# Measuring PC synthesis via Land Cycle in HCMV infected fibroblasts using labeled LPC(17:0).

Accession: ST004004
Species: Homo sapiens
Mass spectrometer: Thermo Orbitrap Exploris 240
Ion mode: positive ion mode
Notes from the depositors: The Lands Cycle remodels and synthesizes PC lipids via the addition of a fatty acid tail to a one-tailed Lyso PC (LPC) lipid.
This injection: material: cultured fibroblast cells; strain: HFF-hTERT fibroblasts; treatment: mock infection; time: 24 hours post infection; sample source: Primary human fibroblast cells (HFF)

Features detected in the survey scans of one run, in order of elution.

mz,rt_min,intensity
774.564,6.24,1.2e5
507.366,6.25,3.9e5
1040.672,6.25,1.8e5
1181.751,6.25,1.3e5
1062.654,6.25,1.0e5
365.303,6.25,7.1e4
342.272,6.25,5.5e4
520.436,6.26,4.9e5
441.298,6.26,4.1e5
1203.733,6.26,1.0e5
544.457,6.26,7.3e4
357.300,6.26,6.8e4
795.514,6.26,5.9e4
716.229,6.28,1.8e5
783.514,6.28,1.4e5
778.559,6.28,8.0e4
717.554,6.28,7.7e4
790.559,6.28,6.0e4
826.558,6.29,1.5e5
831.514,6.29,1.4e5
853.495,6.29,8.6e4
805.496,6.29,6.8e4
421.329,6.29,5.7e4
761.532,6.29,5.7e4
809.532,6.29,5.6e4
864.574,6.31,7.9e4
800.579,6.31,7.2e4
804.611,6.31,7.0e4
799.640,6.32,1.5e5
850.616,6.32,7.7e4
888.558,6.32,7.3e4
857.514,6.32,6.6e4
893.514,6.32,6.5e4
504.426,6.32,5.6e4
876.558,6.33,1.3e5
881.514,6.33,9.9e4
599.503,6.33,7.8e4
575.503,6.33,7.2e4
387.264,6.33,6.1e4
852.559,6.33,5.9e4
859.532,6.33,5.5e4
268.300,6.33,5.2e4
869.529,6.33,5.0e4
721.645,6.35,2.6e5
341.269,6.35,2.2e5
1090.666,6.35,1.8e5
1072.655,6.35,9.6e4
1006.666,6.35,9.5e4
1104.618,6.35,7.6e4
391.318,6.35,7.4e4
1114.647,6.35,7.4e4
664.491,6.35,6.8e4
771.514,6.36,2.3e5
395.350,6.36,2.1e5
749.532,6.36,9.0e4
793.496,6.36,8.7e4
1183.767,6.36,7.9e4
1241.773,6.36,6.7e4
1263.755,6.36,5.0e4
766.558,6.37,1.0e5
373.368,6.37,8.1e4
455.313,6.37,4.9e4
697.525,6.39,2.2e5
563.503,6.39,1.9e5
840.559,6.39,1.1e5
433.331,6.39,9.4e4
488.395,6.39,8.1e4
816.574,6.39,5.4e4
765.512,6.39,5.2e4
209.117,6.40,2.8e5
885.548,6.40,1.7e5
845.514,6.40,1.5e5
755.614,6.40,1.2e5
823.533,6.40,7.9e4
534.452,6.40,7.7e4
867.496,6.40,6.1e4
902.574,6.42,4.1e5
907.529,6.42,3.0e5
625.519,6.42,1.8e5
929.511,6.42,1.0e5
876.631,6.43,6.0e4
792.574,6.44,3.7e5
775.548,6.44,2.7e5
819.511,6.44,2.6e5
421.365,6.44,1.1e5
757.537,6.44,9.2e4
397.368,6.44,7.6e4
887.498,6.44,7.2e4
759.514,6.44,5.7e4
608.465,6.44,5.5e4
399.383,6.44,4.8e4
339.289,6.46,3.9e5
437.360,6.46,1.5e5
959.750,6.46,7.3e4
691.510,6.46,7.1e4
415.378,6.46,6.8e4
788.579,6.46,5.5e4
702.506,6.47,2.0e5
840.574,6.47,6.6e4
1026.692,6.48,2.8e5
919.530,6.48,2.0e5
1048.674,6.48,1.9e5
637.519,6.48,1.2e5
941.511,6.48,9.6e4
742.619,6.48,4.8e4
914.574,6.50,2.7e5
690.507,6.50,1.5e5
801.552,6.50,1.1e5
562.519,6.50,8.7e4
738.564,6.50,5.4e4
917.511,6.51,5.7e5
640.587,6.51,5.3e5
884.606,6.51,5.2e5
723.541,6.51,2.8e5
985.499,6.51,1.5e5
974.668,6.51,1.3e5
618.550,6.51,7.6e4
683.538,6.51,6.3e4
240.269,6.51,6.2e4
911.500,6.51,5.9e4
662.499,6.51,5.5e4
1002.489,6.51,5.2e4
711.588,6.51,5.1e4
695.538,6.51,4.9e4
924.268,6.53,3.7e5
463.378,6.53,1.5e5
871.529,6.53,1.4e5
589.519,6.53,1.4e5
866.574,6.53,1.2e5
900.561,6.53,1.1e5
445.368,6.53,1.1e5
536.504,6.53,9.9e4
849.548,6.53,7.8e4
979.481,6.53,6.8e4
791.528,6.53,4.8e4
1060.674,6.54,5.3e5
785.529,6.54,4.3e5
677.559,6.54,2.4e5
780.574,6.54,1.9e5
763.548,6.54,1.9e5
807.511,6.54,1.8e5
915.723,6.54,1.1e5
431.352,6.54,5.5e4
893.511,6.54,5.3e4
327.289,6.55,1.3e5
528.404,6.55,1.1e5
818.590,6.55,1.1e5
417.253,6.55,7.6e4
875.497,6.55,5.6e4
859.529,6.57,5.7e5
878.574,6.57,2.4e5
601.519,6.57,2.1e5
883.530,6.57,2.1e5
823.545,6.57,1.5e5
741.551,6.57,8.1e4
861.549,6.57,6.9e4
738.624,6.57,6.5e4
835.237,6.57,5.4e4
801.563,6.57,5.3e4
845.529,6.57,5.1e4
700.489,6.57,5.1e4
854.574,6.58,4.8e5
719.569,6.58,4.3e5
837.548,6.58,2.9e5
881.511,6.58,2.1e5
469.365,6.58,1.7e5
548.504,6.58,1.3e5
905.511,6.58,8.7e4
802.595,6.58,8.6e4
610.577,6.58,8.0e4
401.279,6.59,2.9e5
921.545,6.59,2.1e5
639.534,6.59,1.4e5
480.418,6.59,1.2e5
899.563,6.59,8.7e4
943.527,6.59,7.6e4
396.324,6.59,5.5e4
916.589,6.61,2.7e5
711.541,6.61,2.0e5
562.519,6.61,1.4e5
378.313,6.61,8.8e4
890.647,6.61,5.3e4
738.549,6.62,1.2e5
716.567,6.62,8.0e4
729.525,6.64,1.7e5
871.697,6.64,1.2e5
751.548,6.64,5.1e4
790.247,6.65,1.6e5
709.553,6.65,1.3e5
773.530,6.65,1.0e5
880.590,6.66,3.7e5
360.028,6.66,3.5e5
885.545,6.66,3.5e5
427.295,6.66,1.8e5
512.504,6.66,1.8e5
842.574,6.66,1.2e5
401.075,6.66,1.0e5
624.640,6.66,9.5e4
811.545,6.66,8.0e4
341.018,6.68,6.0e5
603.534,6.68,3.5e5
638.655,6.68,2.5e5
565.519,6.68,2.2e5
847.530,6.68,2.0e5
373.044,6.68,1.8e5
907.527,6.68,1.6e5
357.013,6.68,1.3e5
726.504,6.68,1.3e5
324.986,6.68,1.1e5
825.548,6.68,1.1e5
806.590,6.68,7.5e4
225.043,6.68,7.2e4
559.517,6.68,6.6e4
531.462,6.68,6.3e4
869.511,6.68,5.9e4
867.494,6.68,5.8e4
688.491,6.68,5.6e4
1062.690,6.69,4.7e5
933.546,6.69,2.4e5
863.563,6.69,1.8e5
717.525,6.69,1.2e5
771.514,6.69,1.1e5
1235.799,6.69,1.0e5
638.499,6.69,9.0e4
770.493,6.69,8.9e4
760.512,6.69,6.6e4
734.569,6.69,5.5e4
975.515,6.69,5.4e4
632.528,6.70,5.6e5
553.390,6.70,3.9e5
928.589,6.70,3.0e5
878.646,6.70,2.8e5
422.340,6.70,1.8e5
618.512,6.70,1.4e5
506.433,6.70,1.4e5
748.511,6.70,1.4e5
651.534,6.70,1.3e5
738.560,6.70,9.4e4
654.603,6.70,9.1e4
406.326,6.70,8.5e4
586.452,6.70,8.0e4
883.678,6.70,7.1e4
999.514,6.72,1.9e5
844.509,6.72,1.8e5
404.329,6.72,1.7e5
694.528,6.72,1.2e5
750.505,6.72,8.9e4
1016.505,6.72,6.5e4
424.337,6.72,5.4e4
721.460,6.73,1.9e5
750.563,6.73,1.8e5
988.684,6.73,1.7e5
935.541,6.73,1.5e5
993.497,6.73,1.3e5
676.491,6.73,1.0e5
898.622,6.73,9.9e4
876.639,6.73,9.8e4
947.501,6.73,6.5e4
989.485,6.73,6.1e4
402.208,6.73,6.1e4
862.651,6.73,5.6e4
664.457,6.73,5.1e4
1052.708,6.74,4.6e5
716.522,6.74,2.7e5
573.492,6.74,2.3e5
737.556,6.74,1.8e5
721.585,6.74,1.1e5
1047.803,6.74,7.3e4
953.552,6.74,6.3e4
460.306,6.74,4.8e4
754.537,6.76,4.0e5
601.523,6.76,3.8e5
1074.690,6.76,2.5e5
612.519,6.76,2.1e5
538.519,6.76,7.6e4
341.305,6.76,7.5e4
551.371,6.77,4.6e5
682.561,6.77,3.4e5
697.553,6.77,2.3e5
520.509,6.77,1.5e5
453.225,6.77,8.8e4
762.505,6.77,7.9e4
902.579,6.77,7.3e4
700.252,6.77,6.3e4
895.527,6.79,4.3e5
919.527,6.79,3.7e5
1261.814,6.79,2.3e5
691.575,6.79,2.1e5
804.553,6.79,1.7e5
342.272,6.79,1.1e5
963.515,6.79,1.0e5
420.219,6.79,7.2e4
930.605,6.80,3.3e5
729.570,6.80,3.0e5
787.526,6.80,2.8e5
904.662,6.80,1.9e5
1283.796,6.80,1.3e5
743.586,6.80,9.6e4
596.566,6.80,9.3e4
448.269,6.80,8.8e4
630.478,6.80,7.8e4
935.560,6.81,3.2e5
447.347,6.81,2.9e5
810.533,6.81,2.2e5
557.452,6.81,1.9e5
548.467,6.81,1.7e5
653.550,6.81,1.7e5
855.513,6.81,1.7e5
845.510,6.81,1.1e5
772.644,6.81,9.0e4
786.515,6.81,8.8e4
866.490,6.81,8.5e4
824.531,6.81,7.4e4
861.530,6.83,1.8e5
918.604,6.83,1.6e5
664.527,6.83,1.6e5
513.415,6.83,1.3e5
764.534,6.83,9.5e4
790.595,6.83,9.3e4
467.262,6.83,6.3e4
225.196,6.83,4.8e4
738.506,6.84,4.1e5
341.268,6.84,2.6e5
741.530,6.84,1.7e5
726.058,6.84,1.6e5
806.491,6.84,1.6e5
833.240,6.84,1.2e5
652.570,6.84,1.1e5
923.501,6.84,1.0e5
771.549,6.84,1.0e5
929.518,6.84,8.0e4
783.514,6.85,3.2e5
776.579,6.85,2.6e5
923.560,6.85,1.2e5
490.228,6.85,7.9e4
728.565,6.85,6.9e4
784.508,6.87,4.3e5
760.487,6.87,1.5e5
492.477,6.88,4.8e5
423.381,6.88,2.3e5
651.567,6.88,2.1e5
504.405,6.88,1.6e5
415.295,6.88,1.4e5
401.399,6.88,1.2e5
498.400,6.88,8.1e4
574.316,6.88,5.0e4
998.287,6.90,3.4e5
579.534,6.90,3.3e5
702.506,6.90,2.7e5
861.545,6.90,2.3e5
856.590,6.90,2.3e5
812.588,6.90,1.7e5
883.526,6.90,1.7e5
777.582,6.90,1.2e5
1249.814,6.90,1.2e5
817.542,6.90,9.1e4
846.523,6.90,8.1e4
724.488,6.90,8.0e4
833.510,6.90,7.3e4
569.367,6.90,6.7e4
764.639,6.91,5.7e5
592.538,6.91,2.8e5
785.529,6.91,2.8e5
780.574,6.91,2.3e5
892.662,6.91,1.9e5
897.694,6.91,1.5e5
894.605,6.92,4.9e5
899.561,6.92,4.7e5
617.550,6.92,3.4e5
1054.724,6.92,3.0e5
1076.706,6.92,2.8e5
569.477,6.92,1.7e5
921.542,6.92,1.5e5
1159.928,6.92,1.3e5
880.506,6.92,1.3e5
659.446,6.92,1.1e5
570.481,6.92,1.0e5
981.735,6.92,6.5e4
723.569,6.94,5.3e5
702.587,6.94,4.8e5
668.582,6.94,3.8e5
613.514,6.94,3.3e5
877.579,6.94,2.6e5
782.559,6.94,2.1e5
802.535,6.94,1.5e5
807.494,6.94,1.0e5
814.549,6.94,5.6e4
368.389,6.95,3.2e5
385.346,6.95,3.1e5
811.527,6.95,1.5e5
796.507,6.95,1.3e5
540.535,6.95,1.2e5
734.470,6.95,1.1e5
699.254,6.95,9.4e4
425.174,6.95,9.1e4
786.587,6.95,9.0e4
766.595,6.95,7.4e4
363.157,6.95,6.6e4
712.488,6.96,3.2e5
449.396,6.96,2.8e5
